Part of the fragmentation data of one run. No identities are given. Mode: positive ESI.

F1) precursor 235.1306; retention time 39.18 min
56.965 15
57.070 6
58.961 4
64.978 6
67.055 4
90.977 8
95.086 3
170.925 5
171.032 8
189.043 7
193.942 5
211.952 6
235.130 100

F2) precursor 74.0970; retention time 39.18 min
56.050 41
57.034 16
57.045 5
57.071 1
74.097 100

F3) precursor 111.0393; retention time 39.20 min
56.965 2
78.999 15
88.005 100
97.010 23

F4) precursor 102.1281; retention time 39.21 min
56.965 100
58.066 2
60.081 7
61.008 7
70.013 49
71.055 2
72.081 2
74.061 4
74.097 4
79.018 43
84.081 4
88.024 6
102.128 30

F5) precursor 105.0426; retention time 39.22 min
53.039 40
56.965 7
58.066 7
59.069 10
60.958 8
79.055 100
87.100 33
103.055 73
105.045 11

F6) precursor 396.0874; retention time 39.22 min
62.982 21
64.978 2
104.009 10
104.992 33
132.987 13
144.040 7
154.969 2
172.034 7
216.024 41
268.079 4
286.089 4
336.065 100
396.086 56

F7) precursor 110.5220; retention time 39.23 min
69.045 4
72.938 2
77.999 20
78.999 14
83.061 2
87.004 39
88.005 100
97.010 19

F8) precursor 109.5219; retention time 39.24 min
68.994 3
69.045 6
72.938 4
74.998 2
77.999 48
86.007 4
87.004 100
89.009 2
90.948 3
96.009 4
98.014 3

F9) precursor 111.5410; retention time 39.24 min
56.965 4
57.935 3
68.008 3
69.045 5
70.066 4
78.999 15
79.018 3
79.997 10
83.061 3
88.005 100
89.002 100
94.040 3
95.024 13
97.010 17
98.008 16
100.014 3

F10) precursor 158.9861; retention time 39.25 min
56.966 4
58.961 17
72.081 3
76.933 55
90.977 28
94.944 14
97.992 18
106.042 4
115.047 3
116.002 14
117.960 100
117.998 3
118.967 4
134.012 4
135.970 11
136.008 4
139.018 3
158.986 13

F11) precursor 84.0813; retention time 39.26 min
55.055 2
56.050 25
57.053 2
67.055 2
82.065 1
84.081 100

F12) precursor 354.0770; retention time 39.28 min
62.982 17
64.978 6
71.075 3
72.081 3
104.009 8
104.992 21
132.987 83
143.032 2
144.040 5
146.019 12
172.034 7
216.024 16
226.068 8
244.078 35
336.066 22
354.076 100

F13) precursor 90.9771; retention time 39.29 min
65.039 15
73.085 100

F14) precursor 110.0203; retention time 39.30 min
69.045 6
72.937 4
77.999 53
87.004 100
90.948 3
96.010 4
110.020 4

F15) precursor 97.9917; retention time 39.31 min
56.050 4
56.965 100
57.045 7
70.066 14
80.050 4
81.045 6
81.070 3

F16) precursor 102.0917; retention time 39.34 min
56.965 100
58.066 2
60.045 2
60.081 5
61.008 9
70.013 46
72.081 4
74.060 2
74.097 4
79.018 42
84.081 4
88.023 8
102.091 9

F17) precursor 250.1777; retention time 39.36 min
56.965 7
118.934 5
134.032 40
136.062 29
148.062 8
164.920 21
186.009 7
232.083 23
250.180 100

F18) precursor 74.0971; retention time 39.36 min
56.050 43
57.034 17
57.045 4
57.070 1
70.066 1
74.097 100

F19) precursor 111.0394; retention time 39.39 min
56.965 2
57.935 2
78.999 16
87.004 2
88.005 100
97.010 19
100.014 2

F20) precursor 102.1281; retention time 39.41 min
56.965 100
58.066 3
60.081 5
61.008 10
70.013 40
72.081 4
74.060 3
74.097 5
79.018 46
85.029 2
88.024 7
102.128 31

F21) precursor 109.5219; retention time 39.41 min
69.045 7
72.938 4
74.998 2
77.999 53
82.065 2
86.007 3
87.004 100
90.948 3
96.010 5
98.014 3

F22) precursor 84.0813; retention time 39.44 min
55.055 2
56.050 24
57.053 2
67.055 2
69.058 1
82.066 1
84.081 100

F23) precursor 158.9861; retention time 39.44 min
56.965 5
58.961 16
64.978 2
72.081 4
76.933 61
90.977 30
94.944 15
97.992 18
115.047 5
116.002 15
117.960 100
117.997 5
118.967 4
134.013 4
135.970 13
136.008 5
139.018 3
158.986 12

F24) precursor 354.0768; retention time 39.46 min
62.982 19
64.978 3
72.081 2
104.009 9
104.993 24
132.987 83
144.040 5
146.019 10
172.034 7
216.024 12
226.068 11
231.143 2
244.055 2
244.079 37
336.066 24
354.076 100

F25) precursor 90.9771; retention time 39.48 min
53.990 6
65.039 12
73.085 100

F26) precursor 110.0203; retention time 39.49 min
68.994 3
69.045 6
72.937 4
77.999 53
87.004 100
90.948 4
96.009 5
110.020 3

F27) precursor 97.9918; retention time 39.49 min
56.050 6
56.965 100
57.045 7
70.066 13
81.045 5

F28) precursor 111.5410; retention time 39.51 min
56.965 4
69.045 6
70.066 3
78.999 15
79.018 3
79.997 12
88.005 99
89.002 100
95.024 14
97.010 22
98.007 18
100.015 3

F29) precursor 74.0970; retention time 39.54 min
56.050 39
57.034 16
57.045 4
57.071 1
74.097 100

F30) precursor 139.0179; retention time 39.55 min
56.965 100
70.066 3
83.049 4
97.992 19
121.040 13
121.076 11

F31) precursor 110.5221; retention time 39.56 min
56.965 2
60.045 2
69.045 5
72.938 3
77.999 23
78.999 15
87.004 38
88.005 100
90.948 2
96.009 2
97.010 22

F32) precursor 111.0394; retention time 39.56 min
56.965 2
78.999 15
87.004 2
88.005 100
97.010 21

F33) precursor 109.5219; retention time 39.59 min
69.045 6
72.937 4
77.999 49
82.066 3
86.007 4
87.004 100
90.948 3
96.009 4
98.014 2

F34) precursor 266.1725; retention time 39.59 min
56.965 4
58.961 3
64.978 4
87.914 3
131.027 3
136.061 3
151.074 3
241.857 3
243.053 3
243.090 5
266.172 100

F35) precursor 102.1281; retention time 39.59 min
56.965 100
58.066 4
60.081 5
61.008 8
70.013 38
72.081 4
74.097 4
79.018 50
84.081 4
88.024 8
102.128 27

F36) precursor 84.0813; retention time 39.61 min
55.055 2
56.050 25
57.054 1
67.055 2
84.081 100

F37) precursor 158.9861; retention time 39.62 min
56.965 4
58.961 17
64.978 3
76.933 54
90.977 30
94.944 14
97.992 21
115.047 5
116.002 12
117.960 100
117.998 4
118.967 4
134.012 5
135.970 13
136.008 6
139.018 4
157.029 2
158.986 11

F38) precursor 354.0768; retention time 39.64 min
62.982 13
69.880 7
72.081 3
88.998 2
104.009 6
104.992 21
132.987 84
144.040 2
146.018 11
172.034 5
216.024 12
226.068 9
244.078 35
336.066 22
354.076 100

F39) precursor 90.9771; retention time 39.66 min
65.039 17
71.069 8
73.085 100
76.056 8

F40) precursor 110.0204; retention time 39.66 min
68.994 2
69.045 7
72.938 4
77.999 58
87.004 100
90.948 3
96.010 5
99.014 2
110.020 4

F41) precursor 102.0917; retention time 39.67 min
56.965 100
58.066 2
60.081 4
61.008 6
70.013 44
74.097 5
79.018 46
84.081 4
88.023 7
102.092 13

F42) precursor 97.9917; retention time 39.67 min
55.055 2
56.050 6
56.965 100
57.045 8
70.066 14
81.045 5

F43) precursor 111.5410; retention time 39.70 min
56.965 5
69.045 6
70.066 3
78.999 13
79.018 3
79.997 15
84.081 3
88.005 100
89.002 93
95.024 18
97.010 21
98.007 21
100.014 3

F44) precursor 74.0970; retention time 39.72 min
56.050 42
57.034 17
57.045 5
57.071 1
70.066 1
74.097 100

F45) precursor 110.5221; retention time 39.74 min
56.965 2
69.045 4
72.938 3
77.999 22
78.999 15
83.061 2
87.004 43
88.005 100
90.948 2
97.010 21

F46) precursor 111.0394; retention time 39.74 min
78.999 14
88.005 100
97.010 21

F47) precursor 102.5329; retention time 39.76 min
56.965 100
59.061 9
60.045 2
60.081 4
61.008 3
70.013 36
72.081 3
74.097 4
79.018 36
88.024 3

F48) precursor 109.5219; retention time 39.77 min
68.994 3
69.045 7
72.938 5
74.998 3
77.999 50
86.007 2
87.004 100
90.948 3
96.009 4

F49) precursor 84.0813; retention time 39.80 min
55.055 2
56.050 24
57.053 1
67.055 2
69.973 1
82.065 1
84.081 100

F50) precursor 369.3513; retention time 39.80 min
67.055 22
81.070 33
83.086 16
91.055 17
93.070 18
95.086 39
105.070 26
107.086 19
109.101 28
119.085 18
121.101 16
135.117 31
147.117 46
149.132 18
161.133 32
175.148 15
301.210 17
369.349 100

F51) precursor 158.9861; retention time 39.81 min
56.965 5
58.961 17
64.978 3
72.081 4
76.933 56
90.977 28
94.944 14
97.992 18
115.047 4
116.002 13
117.960 100
117.997 4
118.967 4
134.012 4
135.970 12
136.008 4
139.018 3
158.986 12

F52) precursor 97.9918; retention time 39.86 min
55.055 4
56.050 4
56.965 100
57.045 7
70.066 13
80.050 2
81.045 5

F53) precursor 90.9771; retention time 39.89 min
65.039 27
73.085 100

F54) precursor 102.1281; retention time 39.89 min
56.965 100
58.066 4
60.081 5
61.008 10
70.013 34
74.097 4
79.018 46
88.023 8
102.128 24

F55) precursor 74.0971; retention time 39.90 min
56.050 40
57.034 17
57.045 5
57.071 1
70.066 1
74.097 100

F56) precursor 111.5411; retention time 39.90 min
56.965 3
57.935 4
69.045 5
70.066 4
78.999 15
79.018 3
79.997 14
83.060 2
88.005 100
89.002 87
95.024 16
97.010 21
98.007 24
100.014 4

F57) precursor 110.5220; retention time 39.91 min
69.045 4
72.938 3
77.999 20
78.999 16
87.004 40
88.005 100
90.948 2
97.010 19

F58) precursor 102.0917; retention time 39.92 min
56.965 100
58.066 4
60.081 4
61.008 8
70.013 43
72.081 5
74.060 2
74.097 6
79.018 42
84.081 4
88.024 8
102.092 12

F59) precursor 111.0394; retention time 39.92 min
56.965 2
78.999 15
88.005 100
97.010 20

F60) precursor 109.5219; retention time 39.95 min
68.994 3
69.045 8
72.938 4
77.002 2
77.999 53
86.007 3
87.004 100
90.948 3
96.010 5

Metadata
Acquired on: Q Exactive Plus
Run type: blank
Data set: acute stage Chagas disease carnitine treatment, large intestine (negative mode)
